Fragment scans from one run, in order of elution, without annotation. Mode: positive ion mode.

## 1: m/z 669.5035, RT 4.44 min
peaks:
  95.0719: 15
  120.0830: 12
  169.0271: 10
  262.1510: 9
  280.8361: 10
  340.1469: 10
  427.9120: 10
  450.8302: 9
  458.1059: 10
  476.9776: 9
  511.8759: 10
  513.1765: 9
  528.7745: 12
  602.0092: 15
  621.7158: 9
  622.0271: 100
  623.0317: 22
  657.9844: 12

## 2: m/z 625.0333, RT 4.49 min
peaks:
  331.9516: 3
  393.9697: 6
  413.9763: 3
  455.9843: 3
  475.9923: 4
  477.9875: 6
  540.0046: 18
  541.0062: 4
  558.0134: 6
  622.0284: 100
  623.0302: 32

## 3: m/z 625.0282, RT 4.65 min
peaks:
  289.9420: 2
  331.9525: 3
  393.9695: 4
  413.9763: 3
  415.9693: 2
  455.9855: 4
  475.9930: 5
  477.9879: 7
  540.0040: 13
  541.0068: 4
  558.0132: 6
  622.0281: 100
  623.0299: 37

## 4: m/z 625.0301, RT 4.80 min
peaks:
  331.9519: 3
  393.9688: 4
  413.9748: 3
  415.9717: 2
  455.9850: 3
  475.9941: 6
  477.9875: 7
  540.0041: 16
  541.0072: 4
  558.0173: 6
  622.0277: 100
  623.0318: 42

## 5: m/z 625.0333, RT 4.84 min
peaks:
  269.9351: 2
  331.9528: 3
  351.9567: 2
  393.9701: 4
  413.9747: 3
  415.9709: 3
  455.9850: 3
  457.9801: 2
  475.9920: 4
  477.9875: 6
  540.0047: 14
  541.0082: 5
  558.0142: 5
  622.0281: 100
  623.0306: 39

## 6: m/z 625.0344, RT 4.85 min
peaks:
  269.9365: 2
  331.9511: 3
  393.9685: 4
  413.9748: 3
  415.9706: 3
  455.9847: 4
  475.9901: 4
  477.9883: 8
  540.0042: 18
  541.0077: 4
  558.0142: 6
  622.0281: 100
  623.0298: 41

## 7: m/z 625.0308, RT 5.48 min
peaks:
  289.9431: 2
  331.9539: 3
  351.9579: 2
  393.9704: 4
  413.9761: 2
  415.9702: 3
  455.9859: 3
  475.9923: 5
  477.9884: 6
  540.0038: 14
  541.0089: 4
  558.0159: 7
  622.0287: 100
  623.0300: 31

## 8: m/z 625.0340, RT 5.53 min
peaks:
  331.9547: 2
  351.9593: 3
  393.9695: 5
  413.9753: 3
  415.9727: 3
  455.9858: 5
  475.9930: 5
  477.9872: 7
  540.0042: 16
  541.0048: 5
  558.0162: 6
  622.0279: 100
  623.0305: 38

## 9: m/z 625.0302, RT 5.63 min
peaks:
  331.9527: 3
  351.9597: 2
  393.9684: 4
  413.9754: 3
  415.9736: 3
  455.9848: 4
  475.9919: 4
  477.9891: 7
  540.0054: 16
  541.0068: 4
  558.0150: 4
  622.0287: 100
  623.0308: 33

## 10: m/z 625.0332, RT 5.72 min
peaks:
  331.9533: 3
  393.9699: 4
  413.9770: 4
  415.9719: 2
  455.9863: 4
  475.9919: 5
  477.9869: 7
  540.0049: 14
  541.0050: 4
  558.0140: 5
  622.0288: 100
  623.0306: 38

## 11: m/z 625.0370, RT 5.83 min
peaks:
  289.9440: 2
  331.9530: 3
  393.9687: 4
  413.9785: 4
  415.9720: 3
  455.9862: 3
  475.9909: 5
  477.9877: 7
  540.0037: 16
  541.0074: 5
  558.0137: 5
  622.0284: 100
  623.0309: 37

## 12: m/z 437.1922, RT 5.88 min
peaks:
  90.9790: 12
  105.9487: 12
  110.0740: 13
  144.0337: 11
  211.1039: 12
  224.1216: 11
  225.9614: 11
  280.0073: 13
  291.1997: 11
  292.8948: 13
  312.1952: 11
  313.0595: 11
  325.1425: 11
  347.2294: 11
  348.0114: 11
  387.2531: 12
  395.9303: 12
  437.1902: 100

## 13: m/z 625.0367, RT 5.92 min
peaks:
  351.9586: 4
  393.9690: 5
  413.9750: 3
  415.9714: 3
  455.9867: 4
  475.9918: 4
  477.9880: 6
  478.9922: 2
  540.0063: 14
  541.0087: 5
  558.0153: 6
  622.0288: 100
  623.0312: 38

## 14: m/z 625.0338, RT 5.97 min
peaks:
  289.9420: 2
  331.9522: 4
  351.9586: 3
  393.9704: 5
  413.9763: 3
  415.9709: 3
  455.9886: 4
  475.9928: 4
  477.9879: 8
  540.0046: 18
  541.0056: 5
  558.0148: 5
  559.0201: 2
  622.0284: 100
  623.0308: 41

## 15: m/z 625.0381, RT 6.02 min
peaks:
  331.9510: 3
  351.9579: 2
  393.9689: 4
  413.9743: 3
  415.9706: 2
  455.9856: 4
  475.9919: 4
  477.9888: 7
  540.0044: 16
  541.0093: 4
  558.0157: 6
  622.0283: 100
  623.0310: 40

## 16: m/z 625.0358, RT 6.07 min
peaks:
  331.9526: 3
  393.9701: 5
  413.9751: 3
  415.9726: 2
  455.9838: 3
  475.9922: 5
  477.9896: 7
  540.0046: 14
  541.0088: 5
  558.0150: 5
  622.0295: 100
  623.0309: 36

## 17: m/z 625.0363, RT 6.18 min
peaks:
  331.9519: 2
  393.9691: 5
  413.9757: 3
  415.9738: 2
  455.9852: 3
  475.9929: 4
  477.9869: 6
  540.0042: 17
  541.0085: 4
  558.0120: 6
  622.0289: 100
  623.0302: 38

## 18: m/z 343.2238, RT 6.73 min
peaks:
  89.9656: 15
  98.9601: 11
  99.0076: 10
  132.0832: 15
  135.0766: 12
  140.8761: 11
  140.9941: 11
  149.9426: 12
  170.1065: 12
  170.9993: 11
  179.0990: 11
  201.1251: 10
  228.8721: 10
  241.0464: 10
  326.2367: 11
  341.2091: 18
  341.2637: 19
  343.2245: 100

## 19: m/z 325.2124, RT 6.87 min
peaks:
  105.0708: 7
  106.0675: 11
  123.1122: 7
  135.0512: 7
  143.8836: 8
  161.1325: 8
  171.9809: 12
  210.9683: 7
  216.9021: 8
  221.0553: 8
  227.0205: 9
  249.1717: 9
  251.1145: 7
  261.2246: 12
  265.0393: 7
  270.2387: 7
  280.1771: 7
  325.2133: 100

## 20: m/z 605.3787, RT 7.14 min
peaks:
  123.0722: 7
  186.9211: 7
  209.0297: 8
  235.0632: 6
  271.9373: 8
  301.1396: 29
  302.1452: 14
  307.2211: 8
  325.2150: 18
  326.2094: 21
  327.2280: 100
  327.3185: 7
  328.1569: 6
  328.2332: 18
  329.2379: 10
  331.1667: 7
  331.2139: 9
  369.0641: 7

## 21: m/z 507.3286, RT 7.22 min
peaks:
  111.0396: 6
  112.0536: 5
  119.0181: 6
  126.0541: 8
  142.0653: 5
  171.0567: 6
  195.9466: 6
  207.0714: 6
  215.0879: 13
  231.0968: 6
  259.1158: 6
  285.0290: 6
  291.9058: 7
  323.2609: 5
  353.1700: 6
  381.1833: 6
  504.3711: 6
  507.3293: 100

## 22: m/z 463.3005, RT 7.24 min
peaks:
  101.0572: 11
  112.0473: 15
  116.0871: 13
  156.0784: 20
  234.1223: 10
  239.0630: 9
  256.8608: 11
  277.2071: 9
  284.8175: 11
  305.0889: 9
  324.2668: 13
  327.2269: 10
  345.2347: 14
  346.2486: 9
  352.2142: 10
  411.8369: 10
  418.8528: 9
  463.2994: 100

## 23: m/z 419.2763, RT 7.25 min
peaks:
  106.0662: 12
  132.0489: 11
  137.1358: 11
  150.0542: 13
  193.9123: 11
  205.0455: 12
  211.1097: 10
  211.1369: 13
  220.1784: 12
  292.0348: 10
  297.1934: 14
  330.2846: 12
  333.1529: 15
  339.2148: 25
  356.1946: 12
  358.0616: 10
  417.3073: 11
  419.2744: 100

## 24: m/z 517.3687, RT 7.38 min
peaks:
  236.1583: 7
  239.1245: 6
  241.0463: 6
  250.1357: 6
  263.1201: 8
  266.2440: 6
  269.2494: 6
  283.0690: 8
  303.9095: 6
  315.2264: 7
  343.1007: 7
  343.2203: 13
  372.1979: 6
  372.9614: 6
  385.1944: 7
  457.1704: 6
  497.0851: 6
  517.3696: 100

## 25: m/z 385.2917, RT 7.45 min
peaks:
  116.0507: 8
  126.0496: 7
  168.0439: 7
  173.8733: 7
  185.0181: 12
  195.0100: 9
  233.1652: 7
  241.1884: 7
  283.2731: 9
  285.1732: 9
  288.2697: 7
  303.1824: 6
  324.3295: 8
  327.2255: 16
  328.2309: 12
  339.0883: 7
  342.2177: 6
  385.2889: 100

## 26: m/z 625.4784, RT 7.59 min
peaks:
  289.9446: 3
  291.9346: 3
  327.2269: 8
  331.9542: 3
  333.9494: 3
  351.9598: 3
  353.9519: 2
  393.9712: 4
  413.9727: 4
  415.9703: 3
  455.9852: 5
  475.9910: 6
  477.9866: 8
  540.0046: 18
  541.0051: 8
  558.0130: 5
  622.0273: 100
  623.0305: 69

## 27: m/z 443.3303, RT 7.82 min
peaks:
  114.0955: 10
  135.0050: 6
  149.1332: 7
  162.8996: 6
  163.9897: 6
  164.9211: 6
  184.0218: 7
  184.8830: 6
  195.0739: 6
  277.0318: 5
  327.2177: 8
  341.2312: 6
  343.2040: 6
  359.2475: 6
  403.7366: 6
  427.2752: 7
  440.4368: 6
  443.3318: 100

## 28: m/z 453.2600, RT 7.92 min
peaks:
  167.1021: 8
  168.0387: 15
  173.0198: 9
  173.1061: 10
  199.0248: 11
  202.1270: 8
  205.1992: 10
  270.0426: 12
  287.2547: 8
  302.2002: 8
  307.1652: 8
  313.1759: 9
  348.1560: 8
  359.2586: 9
  405.2475: 9
  407.1785: 10
  451.2439: 8
  453.2594: 100

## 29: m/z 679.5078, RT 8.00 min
peaks:
  204.9316: 2
  211.0952: 3
  304.2643: 4
  305.2456: 14
  306.2460: 5
  321.2382: 5
  327.2212: 4
  349.2271: 3
  349.2771: 9
  350.2657: 6
  351.2489: 100
  351.3167: 3
  352.2553: 29
  353.2552: 6
  355.1766: 2
  368.1021: 2
  373.1956: 3
  373.2362: 3

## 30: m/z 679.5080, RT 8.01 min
peaks:
  305.2434: 16
  306.2431: 3
  348.2502: 3
  349.2317: 3
  349.2726: 6
  350.2302: 3
  350.2661: 2
  351.2495: 100
  352.2518: 35
  353.2551: 2
  357.2158: 2

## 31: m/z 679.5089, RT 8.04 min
peaks:
  305.2433: 13
  306.2480: 3
  349.2304: 2
  349.2677: 4
  351.2495: 100
  352.2533: 26
  353.2542: 3

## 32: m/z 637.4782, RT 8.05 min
peaks:
  288.1819: 6
  289.2120: 5
  305.2483: 11
  306.2417: 7
  307.1268: 5
  307.2360: 6
  311.1425: 5
  327.2274: 6
  342.2177: 5
  349.2362: 6
  349.2708: 10
  350.2671: 6
  351.2494: 100
  352.2497: 14
  353.2535: 12
  396.0845: 4
  453.1544: 5
  568.3351: 5

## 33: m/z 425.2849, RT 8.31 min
peaks:
  109.1002: 9
  116.9862: 9
  121.0652: 10
  124.0898: 14
  139.1122: 8
  157.0320: 8
  169.0349: 10
  176.9852: 8
  183.0470: 9
  222.9980: 8
  223.0666: 9
  270.0623: 10
  280.0340: 9
  325.3105: 11
  325.3506: 9
  329.1370: 8
  382.0412: 11
  425.2843: 100

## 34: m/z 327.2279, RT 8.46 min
peaks:
  61.9333: 9
  91.0511: 10
  95.0855: 10
  97.0650: 9
  97.0964: 8
  107.0832: 10
  109.1044: 8
  145.1165: 8
  148.0791: 8
  212.2020: 11
  215.8786: 10
  225.1346: 10
  227.1553: 9
  240.1154: 9
  245.8797: 13
  284.2963: 12
  325.2170: 10
  327.2270: 100

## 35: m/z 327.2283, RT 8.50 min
peaks:
  79.0567: 14
  83.0507: 12
  84.0937: 12
  134.0989: 14
  137.1359: 17
  139.0818: 11
  145.0639: 11
  150.0108: 11
  167.1459: 14
  168.0698: 11
  185.1344: 12
  194.8852: 11
  201.1901: 11
  278.0916: 11
  286.2787: 11
  303.2805: 12
  325.2133: 16
  327.2299: 100

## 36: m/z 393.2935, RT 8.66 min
peaks:
  57.9555: 5
  93.0324: 5
  116.9689: 6
  143.0031: 4
  149.0228: 100
  150.0255: 11
  167.0318: 9
  173.0118: 5
  174.9905: 5
  180.0418: 5
  185.0341: 5
  206.1198: 7
  217.8924: 4
  283.2194: 4
  322.2514: 4
  329.1763: 5
  391.3167: 7
  393.2994: 6

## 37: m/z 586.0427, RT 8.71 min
peaks:
  121.1045: 10
  162.0607: 10
  274.9346: 12
  301.1433: 13
  317.2553: 11
  321.2402: 9
  328.2200: 9
  329.8727: 10
  351.2560: 12
  367.1949: 10
  369.9845: 9
  393.9733: 12
  455.9904: 14
  496.0008: 13
  558.0158: 100
  559.0262: 10
  560.0065: 10
  586.0395: 25

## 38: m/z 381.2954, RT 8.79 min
peaks:
  95.0893: 45
  111.0785: 39
  114.0889: 100
  123.1166: 39
  125.0983: 41
  125.1272: 38
  135.1147: 43
  139.1095: 52
  161.1354: 38
  172.0145: 41
  173.1399: 39
  214.2512: 85
  225.2268: 39
  282.2749: 46
  301.1296: 38
  321.3131: 38
  338.3362: 77
  381.2966: 50

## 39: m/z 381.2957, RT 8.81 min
peaks:
  83.0865: 52
  93.0707: 47
  95.0913: 46
  97.0689: 63
  105.0707: 57
  111.0772: 45
  113.0637: 55
  114.0996: 55
  123.1209: 46
  133.0970: 47
  170.1569: 69
  214.2500: 100
  219.2030: 47
  239.0045: 43
  242.2832: 62
  253.0721: 60
  301.1746: 43
  320.3252: 45

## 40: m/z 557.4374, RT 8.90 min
peaks:
  83.0886: 6
  97.0747: 6
  161.0905: 4
  194.8850: 5
  195.0876: 4
  223.9846: 5
  243.0688: 4
  252.2526: 5
  273.2037: 5
  301.1367: 5
  301.2022: 5
  329.1979: 5
  329.2448: 5
  341.1996: 5
  360.3254: 4
  515.3038: 5
  545.2501: 4
  557.4382: 100

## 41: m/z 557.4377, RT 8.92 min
peaks:
  133.0764: 6
  136.0578: 5
  157.1116: 7
  162.9080: 6
  179.9885: 5
  231.1661: 6
  233.0437: 5
  265.1909: 6
  273.2267: 5
  291.2233: 5
  293.1975: 5
  309.1889: 6
  323.2133: 6
  424.7433: 6
  427.1432: 5
  510.2266: 5
  555.4343: 5
  557.4342: 100

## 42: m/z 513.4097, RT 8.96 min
peaks:
  138.1338: 4
  145.0349: 3
  145.0972: 3
  181.9056: 3
  181.9431: 4
  208.1166: 3
  256.2617: 5
  257.2749: 4
  283.2631: 5
  284.2707: 4
  299.2081: 4
  343.1594: 3
  353.2518: 4
  474.2333: 4
  498.4774: 3
  508.7459: 4
  510.2669: 5
  513.4108: 100

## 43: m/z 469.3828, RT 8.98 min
peaks:
  101.0671: 8
  104.9727: 7
  125.0984: 8
  159.9622: 7
  177.1728: 8
  180.9899: 10
  234.1160: 7
  249.2184: 8
  269.1547: 8
  294.1308: 8
  325.7986: 8
  327.2281: 7
  337.1691: 8
  355.3733: 10
  413.3059: 9
  414.3127: 7
  467.5305: 9
  469.3818: 100

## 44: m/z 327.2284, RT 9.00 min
peaks:
  95.0863: 11
  98.9976: 10
  103.0794: 11
  105.0707: 11
  109.0970: 11
  111.0814: 12
  123.1143: 14
  124.0822: 10
  184.8909: 11
  185.0666: 9
  187.0812: 10
  209.1329: 12
  217.9775: 11
  238.1448: 10
  243.8845: 12
  284.2839: 9
  292.1161: 12
  327.2305: 100

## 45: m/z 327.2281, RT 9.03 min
peaks:
  79.0530: 10
  84.0900: 8
  95.0874: 13
  97.0649: 9
  115.0528: 13
  115.9693: 9
  145.0900: 8
  158.9657: 10
  193.1959: 8
  211.1066: 10
  214.2082: 9
  230.8670: 8
  256.2620: 13
  273.2267: 8
  279.1629: 9
  284.2968: 19
  325.2137: 10
  327.2280: 100

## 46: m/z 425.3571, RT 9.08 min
peaks:
  83.0868: 5
  97.1002: 4
  121.0993: 3
  138.0614: 4
  141.0152: 4
  153.1357: 4
  161.9696: 4
  170.9889: 3
  173.0121: 4
  189.0010: 5
  203.1711: 4
  275.9210: 3
  301.1435: 4
  301.2539: 5
  351.2000: 4
  392.4216: 4
  405.3713: 4
  425.3584: 100

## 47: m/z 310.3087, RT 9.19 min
peaks:
  82.0734: 11
  91.0528: 9
  110.1134: 11
  121.0978: 12
  128.1048: 11
  142.0532: 10
  149.0237: 11
  173.0980: 9
  174.0906: 10
  176.1476: 11
  186.0493: 9
  186.1361: 10
  189.1639: 12
  211.0978: 10
  245.1524: 12
  257.9128: 10
  267.1006: 10
  310.3088: 100

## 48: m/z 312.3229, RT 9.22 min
peaks:
  65.9832: 6
  91.0565: 6
  97.0314: 5
  102.0932: 4
  114.0908: 4
  116.1045: 5
  130.1199: 7
  133.1013: 4
  137.0935: 5
  149.1303: 4
  242.1178: 4
  243.2449: 5
  250.2105: 5
  297.2577: 4
  310.2271: 5
  310.3084: 24
  310.3539: 4
  312.3234: 100

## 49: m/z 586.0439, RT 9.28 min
peaks:
  95.0851: 10
  125.9898: 11
  147.0812: 11
  227.9879: 10
  287.9582: 10
  351.9599: 12
  393.9719: 11
  413.9745: 17
  455.9866: 18
  475.9871: 14
  494.0080: 11
  496.0037: 12
  503.0440: 9
  526.3661: 9
  537.9988: 11
  558.0110: 100
  559.0120: 25
  586.0421: 57

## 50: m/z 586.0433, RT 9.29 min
peaks:
  122.9905: 8
  164.9145: 8
  168.0099: 9
  175.1068: 8
  182.9764: 8
  247.9361: 7
  248.9763: 12
  276.0689: 7
  285.9567: 10
  351.9511: 8
  393.9644: 18
  413.9726: 9
  434.9667: 8
  455.9876: 20
  456.9982: 8
  475.9923: 21
  558.0140: 100
  586.0417: 46

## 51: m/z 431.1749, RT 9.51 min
peaks:
  114.0877: 1
  149.0225: 2
  150.8758: 1
  163.1452: 2
  194.9983: 1
  201.1273: 2
  259.0213: 2
  287.1225: 1
  337.2867: 2
  357.3913: 1
  415.1450: 8
  415.3604: 2
  416.1485: 8
  417.1470: 3
  419.2056: 1
  428.3879: 1
  429.3680: 2
  431.1754: 100

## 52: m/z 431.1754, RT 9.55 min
peaks:
  84.0460: 10
  107.0849: 9
  119.0884: 13
  124.0996: 11
  126.0291: 10
  137.1005: 12
  164.1521: 9
  169.1067: 11
  179.0040: 13
  193.0159: 11
  273.1430: 12
  391.2088: 17
  401.1267: 12
  416.1501: 13
  417.1431: 10
  428.3683: 10
  429.3080: 16
  431.1777: 100

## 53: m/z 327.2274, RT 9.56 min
peaks:
  85.1008: 13
  88.0742: 13
  89.0589: 14
  93.0686: 12
  103.0731: 11
  113.0972: 11
  114.0972: 13
  141.1258: 13
  158.1569: 21
  158.1894: 11
  166.1164: 11
  189.1281: 17
  202.8506: 11
  215.8948: 11
  284.2944: 22
  325.2208: 16
  325.3285: 14
  327.2282: 100

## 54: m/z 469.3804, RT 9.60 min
peaks:
  101.0709: 10
  109.0978: 11
  119.0784: 10
  151.0663: 9
  165.0842: 9
  166.1036: 11
  172.0819: 9
  191.1399: 10
  203.1734: 10
  229.0549: 9
  241.1136: 10
  288.1845: 17
  374.9438: 11
  407.4060: 11
  430.3773: 11
  467.3231: 12
  467.5422: 12
  469.3812: 100

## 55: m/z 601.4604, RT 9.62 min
peaks:
  133.0898: 2
  152.1184: 2
  221.2023: 2
  233.1694: 2
  235.9958: 2
  247.1542: 2
  296.1277: 2
  301.1345: 3
  303.2264: 2
  327.1985: 2
  333.1363: 2
  377.2760: 2
  455.9911: 2
  475.9912: 2
  557.9930: 3
  559.0099: 3
  599.4586: 2
  601.4613: 100

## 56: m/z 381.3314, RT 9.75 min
peaks:
  93.0648: 14
  111.0854: 14
  114.1270: 16
  137.1378: 14
  149.1303: 32
  150.9613: 14
  153.1206: 13
  172.1837: 12
  187.0781: 15
  193.1569: 13
  195.1317: 13
  284.2937: 15
  340.3589: 20
  341.3639: 13
  367.2361: 14
  379.2633: 13
  379.3710: 20
  381.3292: 100

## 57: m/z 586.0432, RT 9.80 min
peaks:
  99.9927: 9
  135.0762: 9
  137.1112: 10
  168.0057: 9
  177.1256: 14
  267.9378: 10
  310.9992: 9
  391.9745: 14
  393.9636: 11
  413.9773: 18
  455.9888: 9
  475.9929: 30
  488.3082: 12
  496.9952: 17
  558.0111: 100
  559.0195: 19
  583.4503: 12
  586.0404: 41

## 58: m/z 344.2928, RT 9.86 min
peaks:
  129.0710: 7
  131.0773: 8
  137.0587: 8
  151.1103: 8
  159.1183: 7
  174.1009: 7
  187.1107: 7
  187.1461: 9
  197.1527: 8
  216.1029: 9
  217.1932: 9
  219.1790: 7
  229.1572: 7
  287.2365: 7
  328.2602: 10
  329.2738: 11
  342.3712: 7
  344.2928: 100

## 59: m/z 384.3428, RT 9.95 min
peaks:
  97.1017: 73
  119.0879: 54
  125.1003: 66
  135.1150: 69
  189.1309: 62
  189.1691: 62
  213.2081: 64
  214.2688: 57
  264.2007: 63
  273.2282: 80
  292.1528: 56
  294.3142: 53
  338.3435: 100
  339.2593: 59
  340.2815: 65
  382.3468: 59
  382.4036: 71
  382.4423: 94

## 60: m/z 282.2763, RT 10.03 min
peaks:
  86.0958: 42
  100.1160: 42
  105.0712: 50
  107.0832: 45
  115.9663: 45
  121.1004: 100
  128.1108: 52
  130.0779: 47
  135.1098: 50
  149.0212: 45
  151.1103: 49
  155.0858: 71
  199.1491: 51
  201.1288: 74
  225.1264: 51
  242.1718: 60
  257.1802: 59
  265.1565: 59

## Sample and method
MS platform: maXis
Run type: blank
Study: Cave Bacteria Metabolic Profiling
